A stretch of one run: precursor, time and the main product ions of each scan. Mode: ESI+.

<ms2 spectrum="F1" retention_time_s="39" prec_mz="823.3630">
<moz>409.159 437.192 823.361</moz>
<i>31 100 39</i>
</ms2>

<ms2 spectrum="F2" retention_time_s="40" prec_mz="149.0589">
<moz>65.041 77.040 93.035 105.035 121.028 149.057</moz>
<i>97 37 57 42 100 54</i>
</ms2>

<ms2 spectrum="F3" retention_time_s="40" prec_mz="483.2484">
<moz>59.067 69.046 97.076 119.084 135.079 362.916 409.207 415.210 415.233 423.232 423.268 429.375 438.949 483.249</moz>
<i>1 13 3 10 4 1 1 10 1 9 2 1 2 100</i>
</ms2>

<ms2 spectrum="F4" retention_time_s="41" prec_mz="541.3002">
<moz>110.075 127.097 175.118 301.143 437.195 481.160 541.300</moz>
<i>4 86 4 3 6 4 100</i>
</ms2>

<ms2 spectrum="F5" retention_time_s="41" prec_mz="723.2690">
<moz>337.104 409.162 437.196</moz>
<i>39 100 11</i>
</ms2>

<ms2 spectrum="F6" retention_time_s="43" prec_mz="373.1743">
<moz>59.062 271.941 373.175</moz>
<i>73 7 100</i>
</ms2>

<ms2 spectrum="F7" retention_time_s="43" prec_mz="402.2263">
<moz>88.077 88.113 293.208 301.141 367.251 367.287 385.247</moz>
<i>5 100 8 6 17 8 7</i>
</ms2>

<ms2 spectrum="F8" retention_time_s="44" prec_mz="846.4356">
<moz>119.087 415.211 432.240</moz>
<i>9 100 50</i>
</ms2>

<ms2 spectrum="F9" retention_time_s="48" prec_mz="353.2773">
<moz>59.062 74.098 75.101 127.088 156.102 230.246 261.220 270.106 290.218 293.074 295.072 335.200 335.217 353.273</moz>
<i>38 8 3 4 2 4 3 4 2 2 2 2 3 100</i>
</ms2>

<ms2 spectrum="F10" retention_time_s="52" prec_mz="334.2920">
<moz>88.076 166.105 197.130 209.032 242.247 253.196 271.205 286.274 299.152 299.200 316.284 317.211 317.269 334.293</moz>
<i>3 2 2 2 16 10 3 7 2 14 3 4 2 100</i>
</ms2>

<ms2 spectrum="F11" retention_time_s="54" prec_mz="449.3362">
<moz>59.063 88.115 101.104 128.946 171.153 389.227 433.177 449.338</moz>
<i>33 2 2 3 4 6 5 100</i>
</ms2>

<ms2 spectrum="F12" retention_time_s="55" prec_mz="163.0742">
<moz>51.028 77.040 102.091 102.971 103.097 105.034 121.064 147.097 163.076</moz>
<i>10 51 6 5 7 91 4 7 100</i>
</ms2>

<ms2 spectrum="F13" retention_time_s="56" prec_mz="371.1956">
<moz>59.063 111.046 268.257 268.267 293.028 311.019 311.043 353.250 354.305</moz>
<i>100 16 6 25 10 14 10 49 15</i>
</ms2>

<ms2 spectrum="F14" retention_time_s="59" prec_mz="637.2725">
<moz>59.062 359.239 514.949 541.067 557.408 557.445 557.478 575.208 577.052 577.181 577.293 577.325 577.354 637.276</moz>
<i>5 2 1 1 1 13 2 1 1 2 1 4 2 100</i>
</ms2>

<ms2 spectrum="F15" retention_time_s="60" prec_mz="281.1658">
<moz>121.028 123.034 149.022 150.025 151.027 205.082 206.086 207.090 281.165</moz>
<i>5 5 53 82 100 6 8 17 30</i>
</ms2>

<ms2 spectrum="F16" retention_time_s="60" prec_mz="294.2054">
<moz>151.096 161.096 175.107 179.102 183.120 203.104 221.117 235.056 235.162 259.115 259.163 277.181 277.207 277.236</moz>
<i>16 94 19 20 8 51 100 7 11 8 19 44 14 50</i>
</ms2>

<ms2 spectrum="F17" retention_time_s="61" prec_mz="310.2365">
<moz>87.046 102.123 135.120 149.020 181.053 237.112 250.027 257.160 268.156 275.189 279.157 293.177 293.202 310.236</moz>
<i>7 4 4 12 4 11 6 4 7 4 10 48 12 100</i>
</ms2>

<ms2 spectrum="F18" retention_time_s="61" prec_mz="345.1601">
<moz>59.064 147.116 155.037 164.081 181.022 216.023 262.181 262.987 285.163 285.179 328.012 328.054 328.079 328.194</moz>
<i>15 13 8 27 14 15 10 19 23 7 53 28 100 27</i>
</ms2>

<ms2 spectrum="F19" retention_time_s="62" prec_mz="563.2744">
<moz>59.061 285.172 399.051 483.398 493.213 563.277</moz>
<i>9 15 2 6 3 100</i>
</ms2>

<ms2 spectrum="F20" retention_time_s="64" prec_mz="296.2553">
<moz>149.023 205.086 279.159 296.255</moz>
<i>100 15 19 16</i>
</ms2>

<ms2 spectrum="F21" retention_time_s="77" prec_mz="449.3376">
<moz>59.063 88.114 307.195 325.051 326.965 354.080 369.285 389.049 389.206 391.177 391.207 414.129 414.300 449.340</moz>
<i>30 3 2 3 2 2 2 2 2 2 2 3 8 100</i>
</ms2>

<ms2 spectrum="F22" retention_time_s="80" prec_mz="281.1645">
<moz>121.028 149.023 150.026 151.028 207.092 281.166</moz>
<i>5 56 70 100 21 32</i>
</ms2>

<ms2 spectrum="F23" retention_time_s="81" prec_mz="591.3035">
<moz>59.064 163.080 221.138 247.210 248.216 291.230 292.230 404.246 529.272 531.188 556.342 574.397 574.420 591.305</moz>
<i>9 1 4 2 2 4 9 5 4 5 1 33 3 100</i>
</ms2>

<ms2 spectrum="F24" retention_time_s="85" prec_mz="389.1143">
<moz>59.065 88.110 129.053 149.030 149.043 207.033 223.063 279.153 281.052 297.060 297.087 329.207 372.238 372.313</moz>
<i>18 12 15 14 38 83 100 13 98 34 34 38 50 48</i>
</ms2>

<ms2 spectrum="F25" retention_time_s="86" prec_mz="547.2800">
<moz>59.062 89.063 134.092 248.213 269.138 292.238 336.263 404.224 404.251 487.209 487.278 529.356 530.371 547.280</moz>
<i>12 1 1 2 2 2 2 4 2 1 3 2 15 100</i>
</ms2>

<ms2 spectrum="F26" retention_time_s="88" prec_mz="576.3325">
<moz>88.113 149.025 151.027 205.092 206.089 279.155 280.159 281.165 413.290 479.394 496.421 541.352 559.316 576.329</moz>
<i>17 4 2 1 2 4 5 4 4 11 20 2 2 100</i>
</ms2>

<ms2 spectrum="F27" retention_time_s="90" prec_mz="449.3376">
<moz>59.063 88.111 256.962 266.999 267.997 354.074 386.999 414.098 431.293 432.265 432.375 449.341</moz>
<i>38 2 2 2 2 2 2 3 5 2 2 100</i>
</ms2>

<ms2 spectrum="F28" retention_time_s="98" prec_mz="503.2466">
<moz>105.069 119.083 129.058 249.113 301.140 323.225 359.200 360.204 382.922 383.188 398.965 459.169 486.348 503.240</moz>
<i>10 12 3 5 3 6 3 5 4 5 4 6 20 100</i>
</ms2>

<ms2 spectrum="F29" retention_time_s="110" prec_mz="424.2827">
<moz>133.086 155.010 239.148 253.252 407.255 407.336 424.283</moz>
<i>4 32 8 8 100 60 43</i>
</ms2>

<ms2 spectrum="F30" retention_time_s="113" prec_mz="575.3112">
<moz>59.063 149.023 150.025 205.085 206.089 279.159 280.162 296.184 297.181 297.240 532.336 540.380 573.487 575.310</moz>
<i>7 7 3 4 2 11 10 1 1 2 2 1 1 100</i>
</ms2>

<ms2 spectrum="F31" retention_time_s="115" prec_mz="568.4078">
<moz>184.074 492.346 510.355 568.408</moz>
<i>12 6 100 15</i>
</ms2>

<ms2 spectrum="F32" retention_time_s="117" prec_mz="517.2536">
<moz>104.111 119.086 127.098 161.018 328.287 413.266 414.269 457.284 457.316 458.292 482.357 500.343 515.742 517.258</moz>
<i>12 19 6 9 11 6 20 25 7 100 13 12 9 74</i>
</ms2>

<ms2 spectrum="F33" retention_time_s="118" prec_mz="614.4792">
<moz>415.251 451.218 473.262 532.337 554.315 614.481</moz>
<i>11 27 39 100 11 83</i>
</ms2>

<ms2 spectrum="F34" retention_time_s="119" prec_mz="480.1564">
<moz>149.044 207.031 223.063 241.076 265.021 266.999 281.051 297.082 341.018 355.069 371.100 429.083 445.123 463.127</moz>
<i>12 40 68 5 7 11 100 55 5 34 39 10 11 56</i>
</ms2>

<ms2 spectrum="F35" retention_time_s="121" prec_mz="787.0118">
<moz>473.263 532.334 533.340 787.008</moz>
<i>26 100 15 22</i>
</ms2>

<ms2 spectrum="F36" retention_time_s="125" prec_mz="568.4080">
<moz>184.073 492.344 510.354 568.407</moz>
<i>11 6 100 18</i>
</ms2>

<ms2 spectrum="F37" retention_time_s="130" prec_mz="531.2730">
<moz>119.086 133.065 235.142 263.125 307.123 397.200 411.171 411.191 468.968 469.104 473.254 496.332 496.373 531.273</moz>
<i>28 6 2 2 4 7 2 1 2 3 1 1 5 100</i>
</ms2>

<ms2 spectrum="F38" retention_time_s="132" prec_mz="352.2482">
<moz>59.060 74.099 279.107 335.301 352.251</moz>
<i>4 100 6 24 74</i>
</ms2>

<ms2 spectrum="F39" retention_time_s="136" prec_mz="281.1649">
<moz>149.023 150.026 151.028 206.089 207.092 281.163</moz>
<i>49 71 100 8 20 28</i>
</ms2>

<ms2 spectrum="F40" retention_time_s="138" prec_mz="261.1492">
<moz>98.976 99.978 140.000 141.006 141.039 158.993 159.033 159.997 160.036 200.057 201.025 201.062 244.120 244.153</moz>
<i>100 28 28 24 9 21 26 13 29 8 10 20 11 8</i>
</ms2>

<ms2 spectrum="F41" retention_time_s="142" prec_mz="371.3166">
<moz>59.063 101.061 111.044 129.054 147.066 197.099 241.183 259.192 293.025 353.247 354.322 354.343 355.071 371.316</moz>
<i>100 12 15 35 12 9 9 16 9 10 9 12 8 92</i>
</ms2>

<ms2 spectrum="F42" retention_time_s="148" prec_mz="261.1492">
<moz>98.977 99.979 140.004 140.037 141.009 158.994 159.033 160.002 160.033 201.028 201.065</moz>
<i>100 69 23 7 32 18 25 31 25 12 30</i>
</ms2>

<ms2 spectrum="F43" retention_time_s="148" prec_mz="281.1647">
<moz>121.026 149.023 150.026 151.028 205.086 206.089 207.093 281.163</moz>
<i>7 57 87 100 4 8 18 24</i>
</ms2>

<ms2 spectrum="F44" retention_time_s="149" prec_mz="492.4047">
<moz>101.107 102.129 163.016 363.170 391.275 433.267 475.304 492.404</moz>
<i>4 100 6 10 7 9 24 81</i>
</ms2>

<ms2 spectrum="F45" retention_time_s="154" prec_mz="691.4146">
<moz>301.141 413.265 691.417</moz>
<i>28 100 34</i>
</ms2>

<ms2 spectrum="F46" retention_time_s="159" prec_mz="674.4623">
<moz>267.122 323.183 415.170 433.186 471.236 489.245 527.304 545.311 583.362 601.377 639.438 657.446 657.473 674.462</moz>
<i>14 14 6 10 11 18 28 32 6 17 8 5 4 100</i>
</ms2>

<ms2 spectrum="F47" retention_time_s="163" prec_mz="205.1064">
<moz>93.036 117.054 118.069 121.026 149.022 188.068</moz>
<i>5 5 13 12 100 10</i>
</ms2>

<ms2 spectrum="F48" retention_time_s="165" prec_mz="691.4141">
<moz>301.140 413.264 691.415</moz>
<i>27 100 33</i>
</ms2>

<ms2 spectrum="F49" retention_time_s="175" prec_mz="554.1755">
<moz>207.031 223.062 266.999 281.051 297.082 355.070 371.101 519.138 537.148 554.175</moz>
<i>10 26 18 20 6 67 100 5 10 31</i>
</ms2>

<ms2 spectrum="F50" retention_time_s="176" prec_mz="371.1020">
<moz>59.063 73.048 101.060 111.045 129.056 147.067 197.100 241.183 259.191 265.016 266.998 281.048 355.069 371.101</moz>
<i>61 12 18 25 81 29 13 21 20 8 74 15 100 56</i>
</ms2>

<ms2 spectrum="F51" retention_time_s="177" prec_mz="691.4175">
<moz>301.141 413.265 691.418</moz>
<i>29 100 35</i>
</ms2>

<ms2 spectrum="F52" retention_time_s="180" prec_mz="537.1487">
<moz>207.030 223.063 266.997 281.048 282.050 297.084 355.068 371.101 372.938 519.130</moz>
<i>5 18 22 20 6 6 72 100 4 5</i>
</ms2>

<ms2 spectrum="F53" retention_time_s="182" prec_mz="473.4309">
<moz>59.062 88.113 301.139 413.265 414.261 415.270 438.345 456.301 473.430</moz>
<i>8 68 10 100 10 10 6 4 95</i>
</ms2>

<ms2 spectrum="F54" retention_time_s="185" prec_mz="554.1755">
<moz>207.030 223.063 267.000 281.051 297.076 355.068 371.101 519.140 537.146 554.174</moz>
<i>8 24 17 21 5 61 100 7 11 32</i>
</ms2>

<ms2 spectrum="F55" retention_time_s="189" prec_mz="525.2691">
<moz>213.003 391.214 465.249 525.272</moz>
<i>5 19 100 50</i>
</ms2>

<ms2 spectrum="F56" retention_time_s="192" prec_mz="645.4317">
<moz>301.141 367.280 645.438</moz>
<i>100 13 25</i>
</ms2>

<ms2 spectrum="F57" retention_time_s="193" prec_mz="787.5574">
<moz>309.209 383.247 401.256 443.268 635.491 653.497 727.536 787.558</moz>
<i>19 7 4 70 7 7 31 100</i>
</ms2>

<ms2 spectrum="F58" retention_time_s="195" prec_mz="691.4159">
<moz>301.141 413.266 691.417</moz>
<i>32 100 39</i>
</ms2>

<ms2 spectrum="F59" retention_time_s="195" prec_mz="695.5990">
<moz>351.308 580.539 695.595</moz>
<i>78 100 25</i>
</ms2>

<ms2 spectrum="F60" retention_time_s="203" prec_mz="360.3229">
<moz>105.034 163.074 214.954 301.141 302.146 325.206 343.101 343.153 360.322</moz>
<i>11 59 4 24 5 3 3 16 100</i>
</ms2>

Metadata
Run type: standard
Material: lipid standards
Method: QTOF positive mode
Data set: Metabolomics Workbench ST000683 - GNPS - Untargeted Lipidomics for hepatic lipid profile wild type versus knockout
